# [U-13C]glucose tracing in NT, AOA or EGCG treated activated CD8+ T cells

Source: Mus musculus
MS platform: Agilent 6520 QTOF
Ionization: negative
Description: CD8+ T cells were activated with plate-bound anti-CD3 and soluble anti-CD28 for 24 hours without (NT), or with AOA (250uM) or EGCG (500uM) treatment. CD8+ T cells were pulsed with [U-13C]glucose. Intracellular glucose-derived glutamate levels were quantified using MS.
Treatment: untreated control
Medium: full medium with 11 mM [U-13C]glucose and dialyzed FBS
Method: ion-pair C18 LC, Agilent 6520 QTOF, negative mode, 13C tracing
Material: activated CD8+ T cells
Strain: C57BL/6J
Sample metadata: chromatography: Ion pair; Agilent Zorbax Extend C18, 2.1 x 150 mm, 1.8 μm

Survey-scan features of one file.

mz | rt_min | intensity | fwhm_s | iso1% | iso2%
149.994 | 1.36 | 2.9e4 | 5 | 9 | -
388.156 | 1.42 | 9.8e3 | 2 | 28 | -
98.949 | 1.42 | 1.1e4 | 2 | - | -
283.265 | 1.44 | 6.1e3 | 2 | 24 | -
297.244 | 1.47 | 5.1e3 | 2 | 21 | -
248.973 | 1.49 | 1.1e5 | 3 | 2 | -
315.011 | 1.49 | 7.2e3 | 3 | 17 | -
277.145 | 1.52 | 5.4e3 | 2 | 16 | -
149.994 | 1.54 | 1.6e4 | 10 | - | -
253.144 | 1.54 | 1.1e4 | 2 | 17 | -
121.029 | 1.58 | 6.8e3 | 2 | 12 | -
376.999 | 1.60 | 6.3e3 | 2 | 18 | 57
129.055 | 1.61 | 1.7e5 | 2 | 7 | 1
182.989 | 1.62 | 7.8e3 | 9 | 5 | 8
296.986 | 1.63 | 7.7e3 | 8 | 10 | -
115.040 | 1.63 | 7.5e3 | 1 | - | -
226.995 | 1.64 | 7.8e3 | 3 | - | -
144.994 | 1.66 | 6.7e3 | 3 | - | -
137.024 | 1.68 | 1.5e4 | 1 | - | -
326.992 | 1.68 | 1.1e4 | 1 | - | -
358.998 | 1.68 | 9.3e3 | 1 | 9 | -
323.007 | 1.68 | 7.1e3 | 2 | 11 | 42
391.002 | 1.68 | 7.0e3 | 1 | - | -
373.009 | 1.68 | 6.7e3 | 2 | - | -
307.001 | 1.68 | 5.2e3 | 2 | - | -
423.004 | 1.68 | 5.1e3 | 5 | - | -
339.002 | 1.68 | 5.1e3 | 2 | - | -
268.998 | 1.68 | 5.0e3 | 2 | - | -
274.995 | 1.68 | 5.0e3 | 1 | - | -
276.993 | 1.68 | 1.7e4 | 1 | - | -
308.999 | 1.68 | 1.5e4 | 1 | 6 | -
291.007 | 1.68 | 1.2e4 | 1 | 8 | -
341.005 | 1.68 | 1.0e4 | 1 | - | -
473.283 | 1.68 | 6.3e3 | 1 | - | -
273.015 | 1.68 | 5.7e3 | 2 | - | -
355.010 | 1.68 | 5.0e3 | 1 | 14 | -
319.003 | 1.68 | 4.8e3 | 2 | 12 | 95
192.992 | 1.68 | 4.8e3 | 1 | - | -
262.996 | 1.68 | 4.8e3 | 2 | - | -
259.001 | 1.69 | 1.2e4 | 2 | 9 | -
